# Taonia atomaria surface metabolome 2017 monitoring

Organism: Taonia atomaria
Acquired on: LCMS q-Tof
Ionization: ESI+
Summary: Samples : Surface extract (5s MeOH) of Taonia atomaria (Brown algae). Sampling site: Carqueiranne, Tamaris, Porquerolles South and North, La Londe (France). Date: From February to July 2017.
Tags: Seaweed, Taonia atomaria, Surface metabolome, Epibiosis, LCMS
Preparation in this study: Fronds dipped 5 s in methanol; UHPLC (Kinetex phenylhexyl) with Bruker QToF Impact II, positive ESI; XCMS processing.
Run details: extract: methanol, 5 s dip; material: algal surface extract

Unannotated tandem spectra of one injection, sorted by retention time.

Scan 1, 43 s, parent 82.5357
mass=71.0276, height=255; mass=72.0260, height=56; mass=77.0069, height=82; mass=78.0329, height=45; mass=80.0327, height=1000; mass=81.0315, height=209

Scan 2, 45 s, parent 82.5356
mass=58.9960, height=61; mass=62.0224, height=42; mass=69.0252, height=56; mass=71.0274, height=434; mass=72.0263, height=56; mass=77.0068, height=86; mass=78.0345, height=53; mass=80.0330, height=1000; mass=81.0317, height=165

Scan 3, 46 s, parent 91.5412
mass=58.9962, height=46; mass=62.0225, height=41; mass=71.0275, height=501; mass=80.0330, height=1000; mass=81.0320, height=50; mass=82.0121, height=61; mass=89.0384, height=91

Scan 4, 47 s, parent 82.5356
mass=47.0135, height=45; mass=64.0134, height=50; mass=65.0420, height=41; mass=71.0278, height=172; mass=72.0263, height=40; mass=77.0069, height=55; mass=78.0309, height=85; mass=80.0328, height=1000; mass=81.0327, height=41

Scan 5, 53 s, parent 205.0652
mass=80.9463, height=969; mass=82.9435, height=143; mass=85.0271, height=542; mass=90.9737, height=65; mass=113.0066, height=52; mass=123.0130, height=65; mass=138.9892, height=56; mass=139.0256, height=68; mass=148.0242, height=70; mass=205.0649, height=1000

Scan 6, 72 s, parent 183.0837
mass=55.0527, height=160; mass=57.0321, height=235; mass=61.0267, height=373; mass=69.0321, height=1000; mass=82.9439, height=245; mass=83.0481, height=553; mass=85.0274, height=375; mass=142.9361, height=189; mass=146.0272, height=216; mass=164.9172, height=280

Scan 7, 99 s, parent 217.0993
mass=97.9667, height=168; mass=100.9283, height=137; mass=118.9408, height=184; mass=128.9480, height=222; mass=133.9281, height=153; mass=146.9581, height=323; mass=149.9814, height=171; mass=154.9608, height=168; mass=177.9777, height=153; mass=217.1016, height=1000

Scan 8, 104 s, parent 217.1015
mass=69.0676, height=96; mass=118.9400, height=113; mass=119.0830, height=66; mass=128.9365, height=61; mass=128.9476, height=156; mass=136.9502, height=140; mass=146.9585, height=209; mass=154.9613, height=117; mass=159.9662, height=83; mass=217.1015, height=1000

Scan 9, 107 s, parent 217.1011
mass=55.9329, height=79; mass=97.9675, height=76; mass=128.9494, height=113; mass=131.9715, height=91; mass=146.9592, height=301; mass=154.9614, height=218; mass=167.9687, height=68; mass=177.9552, height=69; mass=195.9636, height=142; mass=217.1022, height=1000

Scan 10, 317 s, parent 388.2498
mass=45.0318, height=514; mass=89.0582, height=1000; mass=133.0844, height=420; mass=149.0200, height=99; mass=177.1130, height=105; mass=385.2322, height=43

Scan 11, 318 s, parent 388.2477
mass=45.0322, height=716; mass=89.0582, height=1000; mass=90.0620, height=59; mass=101.0581, height=45; mass=107.0690, height=102; mass=111.0415, height=51; mass=133.0837, height=793; mass=147.0622, height=65; mass=149.0210, height=266; mass=177.1087, height=150

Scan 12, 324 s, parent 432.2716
mass=45.0322, height=317; mass=87.0431, height=109; mass=89.0581, height=1000; mass=107.0667, height=62; mass=133.0836, height=887; mass=177.1090, height=136; mass=178.1135, height=112; mass=393.2928, height=47

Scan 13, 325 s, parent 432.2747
mass=45.0320, height=375; mass=87.0418, height=62; mass=89.0581, height=1000; mass=90.0611, height=52; mass=107.0686, height=59; mass=133.0837, height=812; mass=134.0871, height=65; mass=177.1102, height=142

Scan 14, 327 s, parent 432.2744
mass=45.0322, height=322; mass=87.0430, height=49; mass=89.0580, height=1000; mass=90.0619, height=79; mass=107.0689, height=81; mass=130.0835, height=42; mass=133.0836, height=629; mass=134.0870, height=40; mass=177.1100, height=122

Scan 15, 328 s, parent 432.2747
mass=45.0323, height=428; mass=87.0423, height=82; mass=89.0580, height=1000; mass=107.0676, height=57; mass=130.0847, height=91; mass=133.0834, height=832; mass=177.1091, height=246

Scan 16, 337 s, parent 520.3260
mass=45.0321, height=216; mass=87.0421, height=103; mass=89.0582, height=952; mass=107.0682, height=105; mass=131.0683, height=56; mass=133.0833, height=1000; mass=134.0872, height=50; mass=177.1087, height=202

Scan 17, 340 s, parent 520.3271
mass=45.0323, height=310; mass=87.0424, height=73; mass=89.0583, height=1000; mass=107.0686, height=41; mass=131.0685, height=56; mass=133.0838, height=801; mass=134.0873, height=56; mass=177.1096, height=301

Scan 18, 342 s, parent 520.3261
mass=45.0321, height=444; mass=87.0427, height=122; mass=89.0583, height=1000; mass=107.0679, height=76; mass=131.0686, height=46; mass=133.0837, height=840; mass=134.0861, height=55; mass=175.0943, height=45; mass=177.1090, height=255

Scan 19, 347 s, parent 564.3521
mass=45.0323, height=333; mass=87.0421, height=96; mass=89.0581, height=1000; mass=90.0604, height=43; mass=107.0680, height=65; mass=131.0685, height=57; mass=133.0837, height=852; mass=134.0879, height=87; mass=177.1095, height=311; mass=221.1347, height=41

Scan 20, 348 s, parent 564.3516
mass=45.0324, height=301; mass=87.0424, height=124; mass=89.0581, height=993; mass=90.0624, height=48; mass=107.0686, height=105; mass=131.0675, height=43; mass=133.0839, height=1000; mass=134.0885, height=66; mass=177.1101, height=357

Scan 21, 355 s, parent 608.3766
mass=45.0320, height=286; mass=73.0633, height=45; mass=87.0437, height=157; mass=89.0585, height=751; mass=107.0675, height=92; mass=133.0841, height=1000; mass=134.0876, height=51; mass=177.1098, height=427; mass=221.1350, height=45; mass=591.3476, height=59

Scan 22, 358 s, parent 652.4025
mass=45.0320, height=284; mass=87.0423, height=104; mass=89.0583, height=904; mass=107.0680, height=82; mass=130.0851, height=59; mass=133.0839, height=1000; mass=134.0873, height=102; mass=177.1102, height=389; mass=178.1144, height=58; mass=221.1362, height=74

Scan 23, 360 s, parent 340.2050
mass=45.0322, height=1000; mass=73.0269, height=251; mass=80.0530, height=219; mass=89.0577, height=504; mass=95.0825, height=125; mass=102.0640, height=163; mass=109.0993, height=131; mass=124.0808, height=141; mass=133.0838, height=307; mass=213.9792, height=94

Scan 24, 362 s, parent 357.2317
mass=45.0321, height=953; mass=73.0272, height=143; mass=80.0530, height=227; mass=87.0426, height=83; mass=89.0585, height=1000; mass=102.0661, height=106; mass=107.0696, height=65; mass=133.0841, height=367; mass=177.1107, height=205; mass=185.1134, height=61

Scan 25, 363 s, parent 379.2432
mass=45.0321, height=1000; mass=80.0524, height=260; mass=87.0422, height=143; mass=89.0584, height=829; mass=102.0650, height=125; mass=107.0678, height=100; mass=133.0836, height=446; mass=177.1082, height=178; mass=232.0732, height=167; mass=283.1742, height=86

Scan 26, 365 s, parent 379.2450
mass=45.0320, height=602; mass=73.0261, height=81; mass=73.0644, height=65; mass=80.0523, height=198; mass=89.0580, height=1000; mass=102.0657, height=174; mass=124.0781, height=113; mass=133.0838, height=308; mass=177.1090, height=173; mass=232.0746, height=71

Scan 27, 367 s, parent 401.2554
mass=45.0321, height=1000; mass=73.0269, height=132; mass=80.0538, height=218; mass=89.0581, height=683; mass=102.0651, height=149; mass=124.0794, height=235; mass=133.0840, height=823; mass=134.0878, height=108; mass=177.1087, height=273; mass=283.1685, height=136

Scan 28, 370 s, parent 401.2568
mass=45.0320, height=694; mass=59.0471, height=98; mass=80.0568, height=118; mass=87.0416, height=172; mass=89.0585, height=1000; mass=102.0652, height=315; mass=107.0680, height=152; mass=133.0840, height=360; mass=177.1102, height=247; mass=338.8948, height=82

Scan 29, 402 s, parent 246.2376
mass=55.0526, height=25; mass=57.0680, height=75; mass=70.0635, height=73; mass=88.0742, height=208; mass=102.0900, height=38; mass=106.0842, height=99; mass=184.9653, height=28; mass=202.2148, height=23; mass=228.2290, height=197; mass=246.2397, height=1000

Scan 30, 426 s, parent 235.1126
mass=77.0040, height=355; mass=81.0682, height=133; mass=91.0526, height=1000; mass=92.0569, height=73; mass=95.0144, height=326; mass=113.0243, height=281; mass=117.0674, height=245; mass=118.0290, height=67; mass=118.0714, height=71; mass=159.1161, height=101
